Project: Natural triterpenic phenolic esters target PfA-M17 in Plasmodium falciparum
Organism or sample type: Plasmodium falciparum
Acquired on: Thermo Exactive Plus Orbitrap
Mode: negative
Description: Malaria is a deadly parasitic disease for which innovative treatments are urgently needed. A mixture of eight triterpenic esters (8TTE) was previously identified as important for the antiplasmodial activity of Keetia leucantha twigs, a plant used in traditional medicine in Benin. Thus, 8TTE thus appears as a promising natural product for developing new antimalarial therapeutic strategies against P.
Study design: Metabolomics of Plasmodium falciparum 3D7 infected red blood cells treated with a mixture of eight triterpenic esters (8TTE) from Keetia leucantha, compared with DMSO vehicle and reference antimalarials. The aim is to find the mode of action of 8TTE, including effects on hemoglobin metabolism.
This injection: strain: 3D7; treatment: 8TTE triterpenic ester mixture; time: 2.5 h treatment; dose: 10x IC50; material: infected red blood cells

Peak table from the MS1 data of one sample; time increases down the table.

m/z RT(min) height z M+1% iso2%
438.285 19.62 8.3e5 - - -
357.190 19.62 6.3e5 - - -
436.305 19.62 6.2e5 - - -
579.472 19.62 5.8e5 - - -
276.196 19.62 5.5e5 - - -
400.317 19.62 4.8e5 - - -
412.317 19.62 4.5e5 - - -
417.332 19.62 4.4e5 - - -
412.233 19.62 4.3e5 - - -
457.400 19.62 4.2e5 - - -
293.223 19.62 4.2e5 - - -
649.442 19.62 4.2e5 - - -
276.160 19.62 4.1e5 - - -
509.358 19.63 1.9e6 1 30 -
386.254 19.63 1.7e6 1 22 -
577.421 19.63 1.6e6 1 28 -
565.421 19.63 1.2e6 1 34 -
424.306 19.63 1.1e6 - - -
343.225 19.63 7.9e5 - - -
430.299 19.63 6.8e5 - - -
331.223 19.63 5.6e5 - - -
567.473 19.63 5.3e5 - - -
538.350 19.63 4.9e5 - - -
345.246 19.64 1.6e6 - - -
553.421 19.64 8.0e5 - - -
387.249 19.64 5.3e5 - - -
407.248 19.64 4.3e5 - - -
607.504 19.65 4.1e6 1 42 -
542.478 19.65 5.1e5 - - -
381.247 19.65 4.4e5 - - -
595.504 19.67 3.3e6 1 34 -
597.520 19.67 2.7e6 1 37 -
626.546 19.67 2.7e6 1 42 -
432.330 19.67 2.6e6 1 22 -
510.226 19.67 1.6e6 1 26 -
611.535 19.67 1.2e6 1 52 -
662.582 19.67 1.0e6 1 41 -
664.561 19.67 1.0e6 1 46 -
373.225 19.67 8.4e5 - - -
696.588 19.67 8.4e5 1 49 -
350.280 19.67 6.2e5 - - -
385.233 19.67 4.1e5 - - -
338.233 19.68 1.7e6 - - -
290.175 19.68 1.1e6 - - -
585.520 19.68 8.9e5 1 30 -
692.556 19.68 8.5e5 - - -
593.525 19.68 8.5e5 - - -
704.556 19.68 7.2e5 1 41 -
680.593 19.68 7.2e5 1 59 -
678.577 19.68 5.8e5 - - -
573.483 19.68 5.8e5 - - -
649.551 19.68 5.5e5 - - -
553.457 19.68 5.4e5 - - -
637.533 19.68 4.7e5 - - -
640.525 19.68 4.6e5 - - -
357.246 19.68 4.2e5 - - -
636.567 19.68 4.2e5 - - -
440.337 19.69 1.4e6 - - -
431.333 19.69 1.3e6 - - -
357.311 19.69 1.3e6 1 20 -
386.326 19.69 1.1e6 - - -
555.472 19.69 1.1e6 1 36 -
402.338 19.69 8.2e5 - - -
480.343 19.69 7.3e5 - - -
408.308 19.69 6.8e5 - - -
576.509 19.69 6.6e5 - - -
485.431 19.69 6.3e5 - - -
642.541 19.69 4.7e5 - - -
537.462 19.69 4.6e5 - - -
627.530 19.70 2.6e6 1 43 -
640.562 19.70 1.5e6 1 42 -
403.272 19.70 1.1e6 - - -
362.281 19.70 1.1e6 - - -
577.493 19.70 8.3e5 - - -
304.168 19.70 7.0e5 - - -
676.488 19.70 6.1e5 - - -
664.489 19.70 5.4e5 - - -
452.337 19.70 5.3e5 - - -
710.567 19.70 4.8e5 - - -
610.550 19.70 4.5e5 - - -
471.360 19.70 4.3e5 - - -
439.353 19.71 2.1e6 1 28 -
285.217 19.71 1.5e6 - - -
326.317 19.71 1.2e6 - - -
694.572 19.71 6.0e5 - - -
329.207 19.71 5.9e5 - - -
581.525 19.71 5.8e5 - - -
695.531 19.71 4.8e5 - - -
356.316 19.71 4.1e5 - - -
373.270 19.72 2.9e6 1 21 -
349.225 19.72 2.7e6 - - -
311.233 19.72 1.8e6 1 21 -
328.248 19.72 1.6e6 - - -
421.270 19.72 1.4e6 - - -
342.263 19.72 1.2e6 - - -
389.317 19.72 1.2e6 - - -
375.249 19.72 9.8e5 - - -
352.268 19.72 8.6e5 - - -
351.222 19.72 8.4e5 - - -
336.194 19.72 7.3e5 - - -
